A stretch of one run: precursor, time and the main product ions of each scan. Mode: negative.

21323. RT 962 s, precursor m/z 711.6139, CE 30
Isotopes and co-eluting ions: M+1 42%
          M/Z    Height (%)
      100.935           100
      136.169            81
      350.344            94
      404.202            88

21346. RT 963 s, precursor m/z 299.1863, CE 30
          M/Z    Height (%)
       59.014            83
       87.009            72
       87.044            31
      211.096            31
      217.003            63
      299.190           100

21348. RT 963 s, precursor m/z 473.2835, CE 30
          M/Z    Height (%)
       59.014            38
      143.070             7
      358.099             7
      396.790             8
      473.282           100

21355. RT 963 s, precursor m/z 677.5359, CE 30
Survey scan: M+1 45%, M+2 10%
          M/Z    Height (%)
       84.211            80
       87.927            77
       90.699            74
      118.630            84
      128.245           100
      216.352            83
      221.445            85

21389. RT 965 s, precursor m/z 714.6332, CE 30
          M/Z    Height (%)
      267.233           100
      268.236             9
      281.249             5
      446.304             4
      464.315             9

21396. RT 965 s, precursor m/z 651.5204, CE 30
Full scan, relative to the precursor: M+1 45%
          M/Z    Height (%)
       97.066            93
       99.045           100
      112.909            91
      133.823            81
      229.151            91
      287.945            91

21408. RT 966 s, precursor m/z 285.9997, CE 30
          M/Z    Height (%)
       59.014           100
      131.992            24
      267.201            30

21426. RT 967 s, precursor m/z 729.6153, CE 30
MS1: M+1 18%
          M/Z    Height (%)
      267.233            43
      280.237            18
      281.248           100
      354.051            23
      603.845            18

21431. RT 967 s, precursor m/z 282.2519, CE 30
          M/Z    Height (%)
       99.961             7
      107.726             7
      150.298             7
      162.714             7
      173.142             7
      178.268             7
      282.252           100

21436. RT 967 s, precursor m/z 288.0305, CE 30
          M/Z    Height (%)
       59.014           100
      185.963             6
      203.973            12
      227.973            14
      228.979             4

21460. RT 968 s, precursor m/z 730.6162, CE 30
          M/Z    Height (%)
      267.229            28
      281.249           100
      475.515            22
      577.841            22

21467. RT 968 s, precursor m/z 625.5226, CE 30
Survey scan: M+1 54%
          M/Z    Height (%)
       82.251           100
      111.900            92
      216.543            82
      293.143           100
      399.534            88

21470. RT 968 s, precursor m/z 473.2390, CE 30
          M/Z    Height (%)
       59.014           100
       87.009            32
      278.123            29

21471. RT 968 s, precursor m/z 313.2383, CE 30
          M/Z    Height (%)
       59.014           100
       85.880            21
      255.196            31
      313.241            85

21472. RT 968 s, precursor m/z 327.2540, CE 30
          M/Z    Height (%)
       58.904            21
       59.014            33
      309.247            17
      327.257           100

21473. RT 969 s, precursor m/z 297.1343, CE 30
          M/Z    Height (%)
      213.219           100

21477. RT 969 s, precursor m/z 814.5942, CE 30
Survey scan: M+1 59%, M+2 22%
          M/Z    Height (%)
      103.931            11
      173.885            12
      230.164            11
      267.234            36
      281.249           100
      295.266            57
      296.270            15
      309.280            98
      325.915            12
      814.604            47

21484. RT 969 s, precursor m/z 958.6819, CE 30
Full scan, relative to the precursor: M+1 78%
          M/Z    Height (%)
      173.046           100
      173.081            10
      281.250            15
      282.253             9

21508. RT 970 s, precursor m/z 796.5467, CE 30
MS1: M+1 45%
          M/Z    Height (%)
      267.195             3
      267.233           100
      268.236             7
      279.234             5
      446.306             4
      464.315             8
      714.545            22
      715.548             4

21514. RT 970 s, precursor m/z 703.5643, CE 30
          M/Z    Height (%)
       95.309            81
       98.153           100
      161.629            84
      547.208            87
      554.219            90
      670.872            93

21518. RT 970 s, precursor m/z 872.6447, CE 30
          M/Z    Height (%)
      218.757            17
      267.235            28
      295.264           100
      438.928            16

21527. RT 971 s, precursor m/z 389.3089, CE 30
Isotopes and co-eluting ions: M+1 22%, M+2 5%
          M/Z    Height (%)
       59.014           100
       63.326             3
       65.636             3
       77.189             3
       87.009             7

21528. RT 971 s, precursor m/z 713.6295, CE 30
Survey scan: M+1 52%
          M/Z    Height (%)
      267.233           100
      446.304             4
      464.315             8

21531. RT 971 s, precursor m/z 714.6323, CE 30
          M/Z    Height (%)
      267.233           100
      268.236             7
      446.304             4
      464.315             9

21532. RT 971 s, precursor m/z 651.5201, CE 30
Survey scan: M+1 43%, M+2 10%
          M/Z    Height (%)
       80.773           100
      387.029            95

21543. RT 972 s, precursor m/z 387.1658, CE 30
          M/Z    Height (%)
       59.014           100
       87.009            36
       99.045            22
      143.071            24

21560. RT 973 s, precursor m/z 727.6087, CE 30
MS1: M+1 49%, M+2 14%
          M/Z    Height (%)
       78.959            26
       81.066            15
      140.012           100
      281.250             5

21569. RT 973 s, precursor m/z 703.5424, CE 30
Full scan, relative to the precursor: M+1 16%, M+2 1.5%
          M/Z    Height (%)
       97.265            75
      111.051            85
      133.622           100
      538.963            94

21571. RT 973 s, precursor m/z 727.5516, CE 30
          M/Z    Height (%)
       89.921            20
      279.233           100
      280.236            21
      281.250            72
      346.385            23
      471.075            24
      626.514            23
      667.612            48

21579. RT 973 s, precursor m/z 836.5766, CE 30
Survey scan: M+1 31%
          M/Z    Height (%)
       93.595             5
      233.453             6
      305.249           100
      466.331            15
      754.579            28

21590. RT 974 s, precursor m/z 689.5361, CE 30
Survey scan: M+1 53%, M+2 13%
          M/Z    Height (%)
       82.722            71
      132.221            79
      310.804           100
      540.285            88
      565.011            85

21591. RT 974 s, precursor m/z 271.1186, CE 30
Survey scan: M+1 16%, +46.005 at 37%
          M/Z    Height (%)
       59.014            42
       86.037            19
       87.009            39
      253.105            18
      271.121           100

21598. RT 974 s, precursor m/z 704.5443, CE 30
          M/Z    Height (%)
      138.846            57
      158.975            79
      161.982            81
      241.219           100
      288.868            66
      605.842            63
      606.240            66

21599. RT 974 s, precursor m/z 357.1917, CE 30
          M/Z    Height (%)
       59.014           100
       87.009            43
      112.986            40
      113.061            46
      143.071            57
      357.188            61

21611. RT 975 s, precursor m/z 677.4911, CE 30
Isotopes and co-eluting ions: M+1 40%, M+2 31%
          M/Z    Height (%)
       93.286           100
      145.616           100
      246.439            91
      300.338           100

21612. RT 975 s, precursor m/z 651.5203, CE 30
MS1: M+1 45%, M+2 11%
          M/Z    Height (%)
       69.608            72
      140.077            76
      163.738           100

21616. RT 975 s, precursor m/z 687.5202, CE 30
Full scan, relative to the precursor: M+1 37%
          M/Z    Height (%)
      127.149            40
      263.874            41
      284.202            48
      627.573           100

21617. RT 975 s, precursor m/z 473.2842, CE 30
          M/Z    Height (%)
       59.014            31
       87.009             9
      354.667             6
      473.282           100

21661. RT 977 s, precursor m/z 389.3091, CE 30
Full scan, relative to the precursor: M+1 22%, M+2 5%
          M/Z    Height (%)
       59.014           100
       87.009             4
       87.621             3

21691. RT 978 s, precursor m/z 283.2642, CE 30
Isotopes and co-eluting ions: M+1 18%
          M/Z    Height (%)
       83.050             1
      283.264           100

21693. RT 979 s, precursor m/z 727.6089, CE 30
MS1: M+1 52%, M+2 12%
          M/Z    Height (%)
      147.043            19
      168.854            18
      172.829            18
      269.249            27
      279.235            75
      281.249           100
      295.265            20

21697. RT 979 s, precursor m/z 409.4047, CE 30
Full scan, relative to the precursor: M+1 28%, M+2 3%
          M/Z    Height (%)
      409.405           100

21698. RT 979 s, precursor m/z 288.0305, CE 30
          M/Z    Height (%)
       59.014           100
      185.963             5
      203.973             9
      227.973            17
      228.981             4

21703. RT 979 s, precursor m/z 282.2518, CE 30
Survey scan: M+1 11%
          M/Z    Height (%)
       54.309             7
       57.425             7
       66.666             6
       81.544             6
      150.490             7
      211.943             7
      235.509             8
      282.252           100

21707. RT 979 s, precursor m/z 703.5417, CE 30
          M/Z    Height (%)
      241.219            85
      242.223            62
      243.225            23
      269.248           100
      270.254            25
      442.359            22
      489.332            30

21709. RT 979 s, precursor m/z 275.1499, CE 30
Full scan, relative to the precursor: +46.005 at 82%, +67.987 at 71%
          M/Z    Height (%)
       57.034            33
       59.014            58
      275.152           100

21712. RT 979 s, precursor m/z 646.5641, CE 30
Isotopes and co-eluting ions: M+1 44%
          M/Z    Height (%)
      100.933           100
      135.521            74
      139.267            79

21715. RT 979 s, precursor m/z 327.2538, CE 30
          M/Z    Height (%)
       59.014            67
      309.241            29
      327.257           100

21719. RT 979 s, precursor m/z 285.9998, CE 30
          M/Z    Height (%)
       59.014           100
      104.090            19
      206.003            19

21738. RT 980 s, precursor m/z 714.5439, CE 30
          M/Z    Height (%)
      107.891             6
      218.892             6
      267.232           100
      281.250            18
      464.309             8
      550.666             6
      714.542             9

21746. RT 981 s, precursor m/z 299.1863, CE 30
          M/Z    Height (%)
       59.014           100
       80.027            31
       87.009            49
      143.072            29
      217.003            76
      232.018            31
      281.213            42
      299.191            90

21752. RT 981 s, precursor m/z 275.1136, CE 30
          M/Z    Height (%)
       59.014           100

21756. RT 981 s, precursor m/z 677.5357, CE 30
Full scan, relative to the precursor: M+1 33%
          M/Z    Height (%)
       94.405           100
      112.787            94
      123.773            99
      152.202            87
      155.542            90
      244.496            95
      256.607            93
      261.899            87

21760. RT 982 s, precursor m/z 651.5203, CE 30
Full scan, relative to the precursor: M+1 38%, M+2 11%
          M/Z    Height (%)
       78.056            87
      112.012            91
      118.958            90
      348.250           100

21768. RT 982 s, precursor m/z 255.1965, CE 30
          M/Z    Height (%)
       87.009             7
      255.197           100

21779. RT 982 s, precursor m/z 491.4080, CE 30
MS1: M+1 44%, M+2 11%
          M/Z    Height (%)
       59.014            17
      189.811             4
      409.405           100
      491.404            21

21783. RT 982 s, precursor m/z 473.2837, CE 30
          M/Z    Height (%)
       59.014            33
      113.062             6
      424.459             6
      473.283           100

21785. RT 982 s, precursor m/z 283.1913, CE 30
          M/Z    Height (%)
      283.117             1
      283.158             1
      283.197             2
      283.264           100

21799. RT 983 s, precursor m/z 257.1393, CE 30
          M/Z    Height (%)
       87.009            67
       97.066            40
      111.102            33
      151.113            31
      153.093            57
      155.073            42
      221.240            31
      222.921            30
      239.091            39
      257.141           100

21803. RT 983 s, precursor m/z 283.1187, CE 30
          M/Z    Height (%)
       83.050           100

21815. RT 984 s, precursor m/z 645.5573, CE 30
          M/Z    Height (%)
       75.299            87
      310.267            96
      420.589            92
      435.950           100
      511.476            98

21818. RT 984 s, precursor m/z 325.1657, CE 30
          M/Z    Height (%)
      325.165            52
      325.237           100
      325.276            48
      325.314            55
      508.778            27
     1204.874            35
     2112.193            36
     4074.517            42

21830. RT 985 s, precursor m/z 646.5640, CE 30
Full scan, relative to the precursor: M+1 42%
          M/Z    Height (%)
      127.155            92
      181.077            95
      269.909            85
      319.628           100

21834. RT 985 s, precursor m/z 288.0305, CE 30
          M/Z    Height (%)
       59.014           100
      185.964             4
      203.973            10
      227.973            17
      228.980             4

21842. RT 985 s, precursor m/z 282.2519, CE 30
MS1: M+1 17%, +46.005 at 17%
          M/Z    Height (%)
       56.000             7
       71.860             7
       76.676             7
       87.264             7
      110.571             8
      125.816             6
      131.150             6
      282.252           100

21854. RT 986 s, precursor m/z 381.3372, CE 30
          M/Z    Height (%)
       60.403            18
       77.653            15
       79.300            17
       90.538            17
       97.371            14
      327.110            14
      381.334           100

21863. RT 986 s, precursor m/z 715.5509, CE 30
          M/Z    Height (%)
      267.233           100
      448.320             4
      466.330             9

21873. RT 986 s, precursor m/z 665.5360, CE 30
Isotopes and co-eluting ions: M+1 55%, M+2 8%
          M/Z    Height (%)
       87.432            74
       88.602           100
      117.145            70
      294.749            72
      419.589            84
      427.201            68

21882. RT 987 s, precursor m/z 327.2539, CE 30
          M/Z    Height (%)
       59.014            55
       95.885            25
      169.123            25
      191.064            23
      327.257           100

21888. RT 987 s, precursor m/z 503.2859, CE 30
          M/Z    Height (%)
       59.014           100
       87.009            61
      113.061            60
      200.945            39
      216.849            39
      264.777            38
      269.324            38
      282.322            44
      428.171            47

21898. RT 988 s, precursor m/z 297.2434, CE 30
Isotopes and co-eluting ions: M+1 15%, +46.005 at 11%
          M/Z    Height (%)
      289.925             4
      297.244           100

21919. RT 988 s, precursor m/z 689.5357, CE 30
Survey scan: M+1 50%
          M/Z    Height (%)
      117.494            68
      158.976            75
      576.768           100

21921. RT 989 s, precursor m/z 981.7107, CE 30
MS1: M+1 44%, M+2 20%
          M/Z    Height (%)
      109.081             6
      154.027             3
      211.888             2
      291.354             2
      981.713           100

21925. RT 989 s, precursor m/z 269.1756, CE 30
          M/Z    Height (%)
       99.015            44
      269.178           100

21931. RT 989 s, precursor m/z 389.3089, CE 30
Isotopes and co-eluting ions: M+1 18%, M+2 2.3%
          M/Z    Height (%)
       59.014           100
       87.009             4
      369.284             4

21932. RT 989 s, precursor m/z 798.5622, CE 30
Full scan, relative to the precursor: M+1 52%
          M/Z    Height (%)
      184.211             3
      251.201             4
      267.233           100
      343.735             4
      466.330             9
      471.070             4
      616.248             4
      716.561            36
      717.561             5
      740.800             4

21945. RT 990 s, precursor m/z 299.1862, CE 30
          M/Z    Height (%)
       59.014           100
       87.009            57
      217.003            89
      255.194            31
      258.071            27
      299.190            84

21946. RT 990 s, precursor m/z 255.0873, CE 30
          M/Z    Height (%)
      189.961           100

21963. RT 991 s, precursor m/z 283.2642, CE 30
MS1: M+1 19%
          M/Z    Height (%)
       83.050             1
      283.264           100

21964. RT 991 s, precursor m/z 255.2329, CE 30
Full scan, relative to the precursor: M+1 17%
          M/Z    Height (%)
       87.009             1
      255.232           100

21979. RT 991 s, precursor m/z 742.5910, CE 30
          M/Z    Height (%)
      279.233           100
      280.236             7
      281.249            45
      282.252             3
      293.249             4
      462.336             4
      478.331             4
      480.346             9

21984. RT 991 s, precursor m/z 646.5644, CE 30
          M/Z    Height (%)
       69.030            67
      162.998            76
      163.029            69
      428.117            75
      443.915           100
      459.728            77
      608.569            74

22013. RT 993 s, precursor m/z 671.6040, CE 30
          M/Z    Height (%)
      253.217            10
      254.221             6
      325.313             5
      368.352            10
      369.357            13
      380.353             9
      381.356            13
      610.574             9
      611.578           100
      612.584             6

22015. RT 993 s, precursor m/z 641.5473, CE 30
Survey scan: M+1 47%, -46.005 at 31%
          M/Z    Height (%)
       94.997            83
      155.863            58
      173.025           100
      231.815            57
      379.257            60

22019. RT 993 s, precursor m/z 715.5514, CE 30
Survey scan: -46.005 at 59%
          M/Z    Height (%)
       96.980             7
      258.933             7
      267.233           100
      340.967            10

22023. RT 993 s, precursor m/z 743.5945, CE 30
          M/Z    Height (%)
      279.233           100
      280.237            69
      281.248            63
      281.285             4
      282.252            42
      294.252             3
      461.322             3
      478.331             4
      480.345             9
      481.352             8

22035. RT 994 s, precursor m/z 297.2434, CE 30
          M/Z    Height (%)
       63.068             5
      297.244           100

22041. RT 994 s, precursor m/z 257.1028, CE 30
          M/Z    Height (%)
      153.092           100
      257.106           100

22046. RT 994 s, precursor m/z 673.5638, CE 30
          M/Z    Height (%)
      108.023            54
      181.100            48
      182.886            52
      188.161            50
      274.867            58
      310.169            63
      323.707            57
      544.024            56
      613.576           100
      639.516            52

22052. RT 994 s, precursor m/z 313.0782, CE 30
          M/Z    Height (%)
       59.014            10
       74.991             6
       91.022           100
      297.046             5

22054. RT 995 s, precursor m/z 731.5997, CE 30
          M/Z    Height (%)
      121.029            10
      281.248            62
      282.252           100
      283.255            69
      284.258            20
      448.309             4
      465.318             5
      466.322            10
      467.322             5
      609.564            10

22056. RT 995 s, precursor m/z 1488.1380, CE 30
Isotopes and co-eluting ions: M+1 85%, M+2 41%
          M/Z    Height (%)
      281.189             7
      281.249           100
      295.267             5
      297.281            12
      422.839             6
      718.607             5
      728.561            21
      758.573            12

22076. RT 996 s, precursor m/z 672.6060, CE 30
          M/Z    Height (%)
      369.357            10
      379.785            13
      381.358            15
      382.359            14
      454.163            12
      498.433            12
      610.381            11
      612.578           100

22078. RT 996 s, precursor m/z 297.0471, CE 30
          M/Z    Height (%)
      117.023           100

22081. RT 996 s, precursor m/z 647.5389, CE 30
          M/Z    Height (%)
       73.930            85
       97.147           100
      109.663            85
      121.369            84
      138.029            82
      138.374            90
      184.401            81
      264.751            83

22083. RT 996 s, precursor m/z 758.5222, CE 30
          M/Z    Height (%)
      140.012             5
      148.952            10
      196.039             5
      253.218             5
      267.233            14
      281.248           100
      282.253             6
      283.263            10
      295.264            39
      297.280            31

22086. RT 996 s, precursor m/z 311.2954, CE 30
          M/Z    Height (%)
      223.207            62
      267.197            50
      311.298           100

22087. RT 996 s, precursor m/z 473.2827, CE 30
          M/Z    Height (%)
       59.014            28
       87.009             8
      210.968             5
      210.998             5
      473.281           100

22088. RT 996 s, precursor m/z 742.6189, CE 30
          M/Z    Height (%)
      267.237             3
      279.233            95
      280.238             5
      281.209             4
      281.249           100
      282.253             6
      293.249             9
      462.334             5
      478.330             5
      480.347             7

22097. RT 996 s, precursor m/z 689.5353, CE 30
          M/Z    Height (%)
       74.310            83
       74.844            86
      119.255            95
      202.128           100
      287.884            99
      649.653            96

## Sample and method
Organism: Caenorhabditis elegans
Instrument: Thermo Orbitrap ID-X Tribrid
Preparation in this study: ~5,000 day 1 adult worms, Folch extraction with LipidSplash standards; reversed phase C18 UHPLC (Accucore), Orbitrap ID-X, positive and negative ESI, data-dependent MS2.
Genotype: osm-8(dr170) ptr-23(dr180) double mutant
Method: negative mode lipidomics, C18
Time: day 1 adult
Material: whole worms (day 1 adults)
Medium: NGM plates with OP50, 51 mM NaCl
Study: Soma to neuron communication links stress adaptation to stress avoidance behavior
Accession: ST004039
